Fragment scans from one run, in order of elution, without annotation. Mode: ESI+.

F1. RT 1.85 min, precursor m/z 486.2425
{"x": [55.055, 58.035, 302.096, 458.012, 80.948, 69.067, 57.067, 140.058, 205.100, 64.979, 97.023, 293.024, 183.044, 225.096, 168.864, 124.985, 183.095, 334.099, 107.048, 83.987, 195.089, 243.102],
 "abundance": [100, 48, 42, 30, 27, 24, 24, 22, 22, 20, 20, 18, 16, 15, 15, 14, 13, 12, 12, 9, 9, 9]}

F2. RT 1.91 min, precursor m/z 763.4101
{"x": [98.974, 237.114, 195.105, 279.124, 124.990, 213.114, 112.988, 140.984, 158.995, 185.010, 110.976, 124.952, 56.964, 173.011, 193.125, 166.998, 255.129, 182.992, 238.117, 196.117, 245.032, 297.128],
 "abundance": [100, 44, 31, 23, 22, 22, 19, 19, 18, 17, 16, 12, 11, 11, 8, 8, 8, 6, 5, 5, 5, 5]}

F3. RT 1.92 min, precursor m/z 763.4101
{"x": [98.975, 237.112, 195.104, 124.991, 185.011, 213.114, 110.975, 112.989, 56.963, 238.119, 158.997, 140.984, 279.126, 182.995, 173.012, 124.951, 54.985, 123.009, 214.117, 193.122, 85.029, 196.102],
 "abundance": [100, 46, 38, 33, 23, 21, 21, 19, 19, 17, 16, 16, 13, 9, 8, 7, 7, 7, 6, 6, 5, 5]}

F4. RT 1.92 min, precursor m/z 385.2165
{"x": [105.068, 77.037, 79.052, 91.052, 103.052, 57.032, 69.032, 53.037, 65.036, 72.040, 95.054, 106.066, 196.095, 81.041, 99.983],
 "abundance": [100, 43, 33, 17, 17, 14, 7, 7, 6, 5, 5, 5, 4, 4, 3]}

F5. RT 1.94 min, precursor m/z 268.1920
{"x": [167.053, 77.030, 118.052, 91.044, 168.060, 80.041, 107.048, 166.048, 117.043, 139.038, 65.030, 169.065, 128.049, 66.038, 115.041, 119.056, 142.059, 106.054, 92.042, 156.058, 53.033, 93.046],
 "abundance": [100, 84, 69, 58, 58, 36, 32, 29, 24, 23, 22, 21, 20, 18, 18, 15, 15, 12, 12, 12, 11, 11]}

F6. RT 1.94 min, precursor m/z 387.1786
{"x": [105.058, 79.045, 77.029, 103.043, 91.043, 104.046, 106.062, 93.059, 78.031],
 "abundance": [100, 60, 52, 18, 6, 4, 4, 3, 3]}

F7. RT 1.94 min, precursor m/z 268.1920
{"x": [118.053, 167.054, 168.062, 77.030, 91.043, 80.041, 65.031, 115.040, 166.047, 66.038, 117.043, 128.048, 182.076, 154.047, 169.065, 101.022, 107.047, 51.017, 141.048, 90.033, 119.056, 93.046],
 "abundance": [100, 90, 71, 61, 59, 45, 34, 29, 29, 28, 27, 27, 21, 16, 16, 16, 16, 15, 15, 15, 14, 14]}

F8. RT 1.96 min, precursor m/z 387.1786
{"x": [105.058, 79.045, 77.029, 103.043, 65.031, 91.044, 80.050, 106.062, 53.034, 78.033, 81.059],
 "abundance": [100, 47, 35, 25, 8, 7, 6, 6, 5, 4, 3]}

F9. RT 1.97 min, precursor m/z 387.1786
{"x": [105.058, 79.045, 77.030, 103.042, 106.062, 51.017, 91.043, 65.029],
 "abundance": [100, 50, 41, 21, 7, 5, 4, 4]}

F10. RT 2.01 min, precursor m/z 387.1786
{"x": [105.058, 77.030, 79.045, 103.042, 91.044, 106.062, 51.017],
 "abundance": [100, 62, 48, 22, 9, 8, 6]}

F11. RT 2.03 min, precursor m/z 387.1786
{"x": [105.058, 77.029, 79.045, 103.044, 106.062, 80.048, 91.042, 51.017, 78.032, 65.030],
 "abundance": [100, 52, 46, 25, 10, 9, 7, 5, 4, 3]}

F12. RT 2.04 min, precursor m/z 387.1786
{"x": [105.058, 77.030, 79.045, 103.041, 106.060, 91.043, 51.016, 80.047, 78.031, 53.032],
 "abundance": [100, 47, 47, 28, 14, 11, 4, 3, 3, 3]}

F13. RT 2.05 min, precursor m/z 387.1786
{"x": [105.059, 79.045, 77.030, 103.043, 106.060, 78.032, 91.045, 88.012, 51.017],
 "abundance": [100, 55, 53, 19, 11, 6, 5, 4, 3]}

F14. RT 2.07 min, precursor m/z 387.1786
{"x": [105.088, 79.068, 77.052, 103.071, 106.092, 91.067, 80.070, 78.055],
 "abundance": [100, 48, 39, 17, 8, 6, 4, 4]}

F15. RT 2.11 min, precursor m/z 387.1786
{"x": [105.089, 77.053, 79.069, 103.074, 104.076, 91.070, 106.094, 51.033, 78.055, 80.071],
 "abundance": [100, 38, 37, 31, 8, 7, 7, 6, 5, 5]}

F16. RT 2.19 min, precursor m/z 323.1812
{"x": [139.992, 166.990, 103.010, 138.996, 130.012, 71.028, 70.926, 165.990, 140.986, 122.043, 54.996, 167.017],
 "abundance": [100, 52, 28, 16, 15, 8, 8, 7, 6, 5, 4, 4]}

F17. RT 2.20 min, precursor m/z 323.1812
{"x": [139.993, 166.992, 57.008, 91.018, 103.006, 255.983, 82.028, 308.963, 193.999, 93.018, 130.007, 176.981, 234.980, 175.976, 265.967],
 "abundance": [100, 45, 40, 39, 20, 18, 16, 15, 13, 11, 11, 10, 9, 4, 4]}

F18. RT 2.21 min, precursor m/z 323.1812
{"x": [139.989, 70.929, 131.005, 130.008, 81.041, 150.996, 120.010, 280.055, 182.994, 123.016, 157.992, 77.005, 101.999],
 "abundance": [100, 39, 27, 26, 23, 20, 19, 15, 13, 8, 7, 6, 5]}

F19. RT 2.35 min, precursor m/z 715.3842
{"x": [331.095, 185.041, 349.108, 69.029, 289.078, 57.031, 85.032, 91.036, 187.062, 243.080, 237.139, 407.275, 203.052, 201.034, 95.084, 133.027, 332.098, 151.038, 245.057, 371.240, 169.089, 83.046],
 "abundance": [100, 48, 30, 27, 24, 22, 21, 19, 18, 16, 16, 15, 14, 14, 11, 11, 10, 9, 9, 9, 8, 8]}

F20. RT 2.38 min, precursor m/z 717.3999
{"x": [331.094, 185.037, 332.102, 61.027, 349.107, 129.054, 245.058, 350.106, 149.002, 97.023, 410.280, 243.084, 85.026, 186.049, 71.014, 71.047, 289.083, 141.045, 71.081, 69.066, 158.051, 57.031],
 "abundance": [100, 23, 21, 18, 14, 12, 12, 12, 11, 11, 10, 9, 9, 9, 9, 9, 8, 8, 8, 7, 7, 7]}

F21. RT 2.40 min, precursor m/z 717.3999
{"x": [330.959, 84.990, 71.017, 239.066, 242.982, 126.983, 73.000, 349.964, 61.000, 288.968, 184.968, 104.942, 349.015, 178.943, 76.954, 96.988, 270.961, 71.052, 111.002, 215.994, 83.010, 348.979],
 "abundance": [100, 36, 24, 19, 18, 18, 15, 15, 14, 13, 13, 13, 13, 10, 10, 10, 9, 9, 9, 9, 9, 9]}

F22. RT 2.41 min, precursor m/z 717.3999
{"x": [331.095, 289.086, 95.048, 239.154, 245.066, 85.024, 604.356, 71.014, 115.040, 349.121, 107.084, 62.980, 71.046, 136.060, 80.049, 243.085, 95.087, 247.056, 182.053, 57.035, 185.037, 332.092],
 "abundance": [100, 37, 35, 33, 31, 29, 29, 26, 24, 23, 22, 20, 18, 17, 17, 17, 16, 15, 15, 13, 9, 8]}

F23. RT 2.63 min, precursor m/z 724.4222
{"x": [212.003, 358.000, 193.997, 55.031, 339.999, 102.011, 74.027, 83.017, 155.024, 124.969, 81.036, 93.031, 168.984, 176.996, 73.033, 95.045, 253.999, 312.961, 136.020, 131.008, 96.895, 360.006],
 "abundance": [100, 40, 36, 32, 27, 23, 20, 17, 17, 16, 15, 13, 12, 12, 12, 12, 12, 11, 11, 11, 11, 10]}

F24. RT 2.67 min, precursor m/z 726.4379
{"x": [212.003, 55.030, 339.993, 357.998, 69.040, 194.000, 71.018, 74.028, 67.025, 141.986, 168.979, 186.973, 83.047, 109.945, 81.038, 124.965, 213.002, 199.944, 180.787, 83.015, 144.050, 102.013],
 "abundance": [100, 37, 25, 21, 20, 20, 19, 18, 16, 15, 15, 14, 14, 13, 13, 11, 11, 10, 9, 9, 8, 8]}

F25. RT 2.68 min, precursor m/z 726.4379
{"x": [212.003, 83.016, 339.999, 358.002, 74.029, 102.014, 141.989, 97.059, 55.033, 194.001, 343.085, 84.994, 69.042, 360.003, 123.984, 67.028, 144.042, 213.000, 73.991, 150.977, 139.054, 316.058],
 "abundance": [100, 92, 88, 77, 65, 57, 49, 43, 42, 35, 34, 33, 31, 29, 29, 28, 27, 26, 26, 23, 22, 18]}

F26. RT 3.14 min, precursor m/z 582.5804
{"x": [57.080, 88.090, 70.077, 71.097, 83.099, 85.114, 102.107, 95.101, 106.105, 311.349, 67.066, 81.083, 62.072, 55.063, 69.084, 71.074],
 "abundance": [100, 58, 37, 31, 10, 9, 7, 7, 7, 6, 6, 5, 4, 4, 3, 3]}

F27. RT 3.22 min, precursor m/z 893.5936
{"x": [407.272, 381.260, 211.129, 237.145, 339.175, 509.302, 151.037, 69.071, 535.320, 321.162, 55.017, 153.120, 93.069, 510.302, 682.431, 536.335, 238.145, 553.314, 57.068, 365.190, 239.160, 97.069],
 "abundance": [100, 78, 68, 56, 46, 44, 43, 42, 42, 42, 38, 32, 28, 28, 20, 19, 19, 18, 18, 18, 16, 15]}

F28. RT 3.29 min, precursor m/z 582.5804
{"x": [88.113, 70.094, 55.078, 67.084, 81.102, 106.130, 102.135, 73.059, 89.117, 69.102, 71.097, 95.129, 56.072, 521.952, 93.111, 110.144, 551.598, 68.079, 120.039, 318.995],
 "abundance": [100, 82, 33, 18, 17, 12, 12, 12, 12, 8, 8, 8, 6, 6, 6, 6, 5, 5, 5, 3]}

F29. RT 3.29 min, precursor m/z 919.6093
{"x": [407.449, 237.248, 535.543, 339.324, 321.299, 536.548, 553.563, 408.449, 153.189, 95.124, 83.120, 97.107, 151.098, 238.248, 322.300, 537.544, 133.081, 169.118, 554.573, 330.326, 111.128, 435.444],
 "abundance": [100, 92, 57, 36, 33, 27, 26, 24, 23, 16, 16, 16, 15, 13, 13, 13, 10, 10, 10, 10, 10, 9]}

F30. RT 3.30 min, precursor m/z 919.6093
{"x": [407.444, 237.243, 535.551, 321.297, 339.318, 153.188, 151.101, 408.446, 553.570, 536.554, 322.304, 705.743, 238.247, 55.041, 136.171, 57.057, 410.465, 135.174, 107.126, 390.424, 706.733, 537.564],
 "abundance": [100, 76, 53, 44, 40, 37, 32, 30, 29, 25, 18, 15, 14, 14, 13, 13, 13, 12, 12, 12, 12, 11]}

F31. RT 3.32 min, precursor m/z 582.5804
{"x": [88.112, 70.093, 69.098, 58.089, 76.070, 55.076, 81.104, 67.080, 83.120, 106.129, 95.123, 121.150, 73.057, 111.127, 83.083, 513.312, 56.081, 68.073, 109.145, 578.309, 79.086, 75.061],
 "abundance": [100, 64, 26, 20, 18, 18, 17, 15, 12, 11, 11, 6, 5, 5, 4, 4, 4, 4, 4, 4, 3, 3]}

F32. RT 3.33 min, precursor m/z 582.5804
{"x": [70.093, 88.112, 55.076, 95.126, 67.081, 102.133, 69.096, 109.147, 73.058, 56.080, 81.104, 169.133, 83.119, 106.133, 471.671, 71.099, 68.074, 426.853, 79.083, 99.087],
 "abundance": [100, 78, 20, 17, 11, 10, 9, 8, 8, 8, 6, 5, 5, 5, 5, 4, 4, 4, 3, 3]}

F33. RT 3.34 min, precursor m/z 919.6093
{"x": [153.191, 321.296, 535.537, 537.556, 237.245, 339.319, 407.438, 409.457, 239.260, 169.116, 69.099, 553.558, 323.315, 322.305, 410.464, 536.552, 238.241, 151.094, 83.084, 555.567, 559.649, 133.080],
 "abundance": [100, 99, 79, 67, 67, 59, 52, 52, 48, 40, 39, 34, 28, 26, 26, 25, 24, 24, 23, 20, 19, 19]}

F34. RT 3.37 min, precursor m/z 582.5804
{"x": [70.094, 88.112, 55.075, 69.097, 102.133, 81.102, 95.127, 386.129, 58.088, 272.762, 67.083, 87.078, 56.078, 106.131, 89.116, 60.070, 383.279, 70.012, 382.384],
 "abundance": [100, 70, 50, 37, 23, 21, 17, 13, 9, 9, 8, 7, 7, 6, 5, 5, 4, 4, 3]}

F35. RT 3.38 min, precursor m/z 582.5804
{"x": [70.094, 88.111, 55.077, 83.120, 67.081, 73.059, 69.098, 102.133, 106.133, 81.103, 89.115, 58.086, 90.120, 95.123, 71.099, 60.069, 55.040, 133.155, 273.298, 114.140, 578.210, 103.135],
 "abundance": [100, 96, 51, 23, 19, 19, 18, 18, 14, 12, 9, 9, 9, 7, 7, 7, 6, 6, 5, 5, 4, 4]}

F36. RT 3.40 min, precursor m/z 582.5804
{"x": [70.094, 88.111, 102.131, 81.103, 83.119, 89.115, 71.099, 106.131, 87.079, 109.145, 103.133, 73.058, 95.123, 69.097, 67.081, 87.117, 55.081, 91.094, 396.418, 96.126, 517.512, 60.072],
 "abundance": [100, 68, 15, 15, 14, 11, 10, 10, 8, 8, 8, 6, 6, 6, 6, 4, 4, 4, 4, 4, 3, 3]}

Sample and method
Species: Antarctic bacteria
MS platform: Agilent QTOF
Preparation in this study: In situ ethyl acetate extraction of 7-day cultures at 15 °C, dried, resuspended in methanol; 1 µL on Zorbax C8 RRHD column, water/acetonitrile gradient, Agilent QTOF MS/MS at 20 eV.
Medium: IMA
Project: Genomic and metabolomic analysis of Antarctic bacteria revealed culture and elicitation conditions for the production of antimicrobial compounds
